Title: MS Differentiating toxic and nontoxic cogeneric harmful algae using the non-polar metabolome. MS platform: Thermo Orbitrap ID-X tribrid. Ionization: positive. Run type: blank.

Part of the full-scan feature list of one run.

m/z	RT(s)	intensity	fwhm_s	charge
279.093	95	5.1e4	18	-
430.353	95	5.1e4	4	-
386.327	95	5.1e4	8	-
323.342	95	9.8e4	2	-
456.368	95	6.6e4	20	1
512.395	95	5.3e4	24	-
370.332	95	5.3e4	12	-
358.201	96	1.4e5	3	1
374.290	96	7.6e4	2	-
313.143	96	5.6e4	3	-
360.347	96	5.2e4	3	-
355.224	96	1.9e5	3	1
442.329	96	1.7e5	3	1
862.610	96	1.2e5	5	1
258.279	96	6.7e4	4	-
315.011	96	5.0e4	2	-
296.258	97	2.3e5	7	-
341.316	97	1.3e5	7	1
456.345	97	1.2e5	3	1
442.259	97	1.2e5	4	-
637.440	97	8.9e4	2	1
383.363	97	6.4e4	5	-
800.603	97	5.2e4	3	1
397.379	98	5.6e4	8	-
625.403	99	1.2e5	3	-
493.353	99	5.7e4	2	-
383.204	99	5.1e4	9	-
421.233	99	4.5e5	3	1
514.387	99	4.0e5	3	1
299.162	99	3.4e5	3	1
440.268	99	2.7e5	4	1
443.288	99	2.3e5	3	-
840.568	99	9.4e4	3	1
457.304	99	7.3e4	3	-
880.620	99	6.4e4	3	-
458.325	99	5.9e4	5	1
330.337	99	5.3e4	23	-
814.521	99	5.2e4	2	-
884.594	99	5.0e4	7	1
629.435	99	5.0e4	4	-
796.542	100	1.2e5	6	1
272.295	100	1.1e5	3	-
498.445	100	9.9e4	3	-
394.316	100	6.3e4	4	-
513.357	100	5.7e4	2	-
225.209	100	5.0e4	8	-
752.516	100	1.2e5	5	1
836.594	100	1.1e5	3	1
376.306	100	7.1e4	3	-
748.542	101	4.6e5	3	1
846.615	101	2.6e5	4	1
792.568	101	2.2e5	3	1
708.489	101	2.1e5	4	1
664.463	101	2.5e5	4	1
774.558	101	2.4e5	4	1
354.984	101	1.9e5	3	-
489.357	101	9.8e4	3	-
688.521	101	9.5e4	3	-
591.122	101	7.1e4	3	-
433.332	101	7.1e4	3	-
397.201	101	6.6e4	4	-
876.662	101	6.0e4	3	-
620.437	102	3.2e5	4	1
644.495	102	1.5e5	3	1
853.586	102	7.1e4	4	-
448.327	102	6.3e4	9	-
576.411	103	4.5e5	3	1
347.219	103	2.7e5	3	1
577.392	103	9.7e4	4	-
434.324	103	6.1e4	3	-
512.431	103	5.0e4	3	-
532.384	103	4.6e5	3	1
600.468	103	3.7e5	3	1
533.383	103	1.9e5	3	-
920.652	103	1.2e5	4	-
575.430	103	1.1e5	2	-
488.325	103	1.1e5	3	-
537.380	103	8.7e4	2	-
560.416	103	7.3e4	3	-
562.374	103	6.2e4	3	-
444.332	104	4.0e5	3	1
488.358	104	3.6e5	4	1
472.363	104	3.3e5	3	-
467.358	104	3.1e5	4	1
533.366	104	1.9e5	4	-
516.390	104	1.8e5	4	-
552.355	104	1.7e5	3	-
467.302	104	9.9e4	4	-
566.370	104	5.5e4	3	-
489.340	104	4.3e5	3	-
428.337	104	3.7e5	3	-
400.306	104	3.1e5	3	1
510.436	104	2.8e5	3	1
525.344	104	2.0e5	3	-
229.227	104	1.7e5	2	-
461.287	104	1.3e5	2	-
532.351	104	1.1e5	4	-
460.294	104	7.0e4	3	-
384.311	105	3.5e5	3	1
452.395	105	2.8e5	3	1
356.280	105	2.4e5	3	-
524.452	105	1.0e5	3	-
410.348	105	1.8e5	3	-
702.443	105	1.8e5	4	-
195.123	105	1.4e5	3	-
674.411	105	1.4e5	3	-
496.421	105	1.2e5	4	-
350.326	105	8.0e4	3	-
1784.060	105	5.8e4	5	-
283.175	105	5.5e4	8	-
408.368	106	4.6e5	4	1
173.448	106	3.3e5	3	-
394.353	106	2.8e5	3	-
417.261	106	2.3e5	3	-
326.355	106	2.0e5	3	-
366.321	106	1.8e5	3	-
229.216	106	1.7e5	2	-
392.373	106	1.6e5	4	-
373.235	106	1.2e5	4	-
281.295	106	7.7e4	3	-
239.149	106	7.4e4	6	-
1851.361	106	7.2e4	5	-
712.521	106	6.7e4	8	-
383.279	106	6.2e4	5	-
151.097	106	5.3e5	3	-
173.449	106	2.6e5	5	-
364.342	106	1.9e5	3	-
439.150	106	1.6e5	3	-
438.379	106	1.1e5	4	-
668.495	106	1.0e5	5	-
417.405	106	7.6e4	3	-
322.295	106	7.6e4	3	-
247.227	106	7.3e4	3	-
355.284	107	2.2e5	4	-
194.118	107	1.5e5	28	-
461.345	107	1.4e5	3	-
312.337	107	9.0e4	2	-
394.239	107	7.1e4	6	-
371.163	108	3.0e5	6	1
515.424	108	2.7e5	4	1
904.657	108	2.6e5	3	1
453.840	108	2.2e5	4	2
470.332	108	9.3e4	3	-
339.289	108	8.2e4	4	-
580.442	108	7.9e4	3	-
612.413	108	7.4e4	3	-
832.599	108	3.0e5	3	1
878.605	108	2.6e5	3	1
414.183	108	1.5e5	6	-
501.409	108	1.4e5	7	-
529.440	108	1.4e5	6	-
636.399	108	1.2e5	3	-
680.425	108	1.1e5	2	-
536.416	108	1.0e5	3	-
922.631	108	1.0e5	3	-
384.347	108	6.7e4	6	-
564.447	108	5.1e4	4	-
338.353	109	3.9e5	3	1
369.125	109	1.4e5	3	1
456.230	109	1.1e5	3	-
498.364	109	7.6e4	4	2
470.245	109	6.9e4	3	-
520.377	109	5.2e4	4	-
300.992	109	4.1e5	3	1
371.363	109	9.4e4	3	-
476.395	109	9.2e4	3	-
520.421	109	9.0e4	3	-
978.694	109	7.4e4	6	1
448.363	109	5.7e4	3	-
488.373	110	3.0e5	3	1
492.390	110	1.0e5	4	-
774.558	110	9.0e4	3	1
818.584	110	8.0e4	3	-
257.259	110	7.2e4	3	-
426.394	110	6.7e4	6	-
358.980	110	6.7e4	3	-
502.348	110	6.6e4	4	2
714.296	110	6.5e4	2	-
487.353	110	5.8e4	3	-
546.374	110	5.1e4	4	2
365.247	110	1.0e5	3	-
456.405	110	9.4e4	6	-
414.358	110	8.6e4	4	-
432.368	110	8.1e4	3	-
524.361	110	6.5e4	6	-
686.505	111	3.7e5	3	1
730.531	111	2.1e5	3	1
942.636	111	1.4e5	4	1
340.369	111	1.1e5	3	-
663.429	111	1.0e5	3	-
986.662	111	7.2e4	3	-
560.379	111	7.0e4	4	-
471.379	111	5.3e4	2	-
898.610	111	2.7e5	4	1
403.233	111	2.2e5	3	1
490.337	111	2.2e5	3	1
732.547	111	1.7e5	6	-
619.403	111	1.6e5	3	-
280.264	111	1.6e5	3	-
298.274	111	1.2e5	6	-
504.353	111	1.1e5	3	-
776.573	111	1.1e5	6	-
480.335	111	9.3e4	3	2
736.521	111	8.8e4	3	-
516.353	111	6.8e4	3	-
604.406	111	6.3e4	3	-
854.584	112	4.7e5	4	1
575.376	112	2.2e5	3	1
343.332	112	2.0e5	4	1
425.215	112	1.3e5	3	1
395.277	112	1.3e5	6	-
385.379	112	9.9e4	5	-
692.494	112	9.5e4	3	1
689.524	112	8.9e4	6	-
591.350	112	7.1e4	4	-
553.394	112	7.0e4	2	-
417.405	112	5.0e4	3	-
413.356	113	2.2e5	3	-
341.353	113	1.8e5	3	-
596.473	113	1.4e5	3	-
338.267	113	1.4e5	2	-
500.358	113	6.3e4	6	-
640.499	113	5.6e4	3	-
718.531	113	5.3e4	3	-
279.093	113	5.3e4	21	-
456.332	113	5.2e4	5	-
516.405	113	5.1e4	3	-
531.350	113	3.9e5	3	1
644.494	113	3.9e5	5	-
962.699	113	2.4e5	4	1
890.641	113	2.0e5	4	1
482.861	113	1.9e5	3	2
490.366	113	1.6e5	3	2
465.342	113	1.4e5	2	-
648.468	113	1.2e5	4	1
601.472	113	1.1e5	6	-
464.337	113	7.9e4	6	-
472.327	113	7.2e4	4	-
356.288	113	6.8e4	4	-
547.324	113	6.6e4	3	-
397.415	113	6.2e4	12	-
969.670	113	5.7e4	3	-
423.293	113	5.6e4	6	-
762.558	113	5.5e4	3	-
487.324	114	4.9e5	3	1
508.421	114	3.5e5	3	1
493.440	114	1.9e5	5	1
479.424	114	1.4e5	5	-
527.385	114	1.2e5	4	2
507.455	114	1.1e5	4	1
509.368	114	1.1e5	3	-
552.447	114	9.8e4	4	-
1036.735	114	7.4e4	3	1
199.181	114	5.6e4	11	-
357.300	114	5.4e4	5	-
556.442	114	4.6e5	6	-
418.353	114	3.6e5	6	1
304.300	114	3.0e5	3	1
421.316	114	2.2e5	3	1
630.479	114	1.5e5	3	-
604.442	114	1.5e5	3	1
674.505	114	1.4e5	3	1
549.398	114	1.0e5	4	2
390.322	114	9.3e4	4	-
522.436	114	8.8e4	5	-
373.295	114	8.5e4	4	-
838.589	114	6.2e4	7	1
355.246	115	4.0e5	3	1
395.320	115	3.5e5	2	-
464.395	115	3.5e5	3	1
350.290	115	3.4e5	3	1
333.264	115	2.7e5	3	1
586.453	115	2.2e5	3	1
496.421	115	1.1e5	7	-
365.172	115	7.1e4	2	-
420.368	115	5.8e4	2	-
586.434	115	5.7e4	4	2
512.416	115	4.5e5	7	1
542.426	115	1.8e5	4	1
474.358	115	9.2e4	4	-
349.178	115	8.2e4	6	-
365.248	115	7.4e4	3	-
450.379	115	5.8e4	7	-
786.536	116	5.2e5	3	1
560.416	116	1.7e5	3	1
498.400	116	1.7e5	4	1
526.476	116	1.1e5	3	1
363.311	116	1.1e5	5	-
794.563	116	9.8e4	5	1
743.469	116	7.5e4	3	-
680.483	116	6.4e4	5	-
319.284	116	6.0e4	7	-
540.447	116	5.1e4	5	-
424.363	116	4.2e5	5	1
468.389	116	4.1e5	6	1
574.431	116	3.2e5	3	-
729.454	116	2.8e5	3	1
242.284	116	2.8e5	3	1
364.342	116	2.1e5	5	1
452.395	116	1.8e5	7	1
454.374	116	1.1e5	9	-
529.440	116	1.1e5	7	1
507.329	116	9.9e4	4	-
370.332	116	9.5e4	9	-
639.448	116	8.1e4	2	-
270.316	116	7.8e4	2	-
758.505	116	7.3e4	3	1
723.372	116	7.1e4	3	-
551.356	116	7.0e4	3	-
409.372	116	6.8e4	3	-
470.351	116	6.5e4	3	-
492.364	116	6.0e4	5	-
407.337	116	5.7e4	3	-
371.345	117	2.7e5	3	-
486.358	117	2.6e5	3	-
516.390	117	2.1e5	3	-
750.536	117	1.4e5	4	1
528.426	117	1.3e5	5	1
381.242	117	1.3e5	4	-
510.452	117	1.1e5	4	-
468.405	117	7.0e4	7	-
400.342	117	6.7e4	4	-
256.300	117	6.5e4	3	-
324.290	117	6.0e4	9	-
436.327	117	5.3e4	2	-
485.347	117	5.2e4	4	-
399.358	118	3.3e5	3	1
1020.740	118	2.3e5	4	1
442.389	118	2.0e5	4	1
372.347	118	1.5e5	3	-
463.303	118	1.3e5	3	-
410.348	118	1.1e5	4	-
511.882	118	1.1e5	4	-
496.436	118	7.1e4	8	-
582.504	118	7.0e4	4	-
385.178	118	6.9e4	7	-
595.421	118	6.0e4	3	-
419.277	118	3.0e5	3	1
484.400	118	2.2e5	4	1
519.387	118	2.2e5	4	2
706.510	118	2.1e5	3	1
397.295	118	1.6e5	4	1
878.641	118	1.0e5	6	1
498.415	118	1.0e5	7	1
922.668	118	8.6e4	6	1
896.631	118	7.8e4	5	1
448.337	118	7.6e4	6	-
534.411	118	7.3e4	3	-
441.321	118	7.1e4	3	-
573.408	118	6.9e4	3	-
542.442	118	6.7e4	17	-
572.452	118	6.6e4	9	-
498.452	118	6.6e4	11	-
543.455	118	6.5e4	8	-
1027.712	118	6.0e4	3	-
868.600	118	5.8e4	6	-
370.295	119	3.9e5	4	1
325.358	119	2.9e5	4	1
228.232	119	2.7e5	3	-
834.615	119	2.5e5	6	1
948.683	119	2.0e5	4	1
375.251	119	1.8e5	3	1
472.363	119	1.4e5	3	-
440.373	119	1.2e5	4	1
556.406	119	1.2e5	6	2
578.419	119	1.0e5	4	2
328.321	119	9.4e4	4	-
529.382	119	6.7e4	3	-
586.316	119	6.5e4	2	-
551.395	119	5.9e4	3	-
662.484	119	2.6e5	3	1
507.369	119	9.2e4	3	2
790.589	120	4.1e5	6	1
736.521	120	1.7e5	6	1
780.547	120	1.2e5	7	-
420.368	120	9.4e4	3	-
824.573	120	7.6e4	6	1
502.352	120	7.1e4	5	-
952.678	120	5.7e4	3	-
350.290	120	4.9e5	3	1
378.321	120	3.7e5	3	-
618.458	120	3.1e5	4	1
852.604	120	1.1e5	4	1
485.356	120	9.1e4	3	-
649.472	120	8.7e4	7	-
908.652	120	8.6e4	2	-
330.337	120	7.4e4	13	-
463.343	120	6.1e4	3	-
412.379	120	5.2e4	9	-
490.374	121	3.1e5	3	1
864.626	121	1.6e5	3	1
808.578	121	1.3e5	4	1
690.479	121	7.1e4	7	-
436.306	121	7.0e4	8	-
256.264	121	6.0e4	4	-
510.416	121	5.2e4	7	-
332.964	121	3.7e5	3	1
820.599	121	2.1e5	3	1
1078.782	121	2.0e5	4	1
692.495	121	1.6e5	6	1
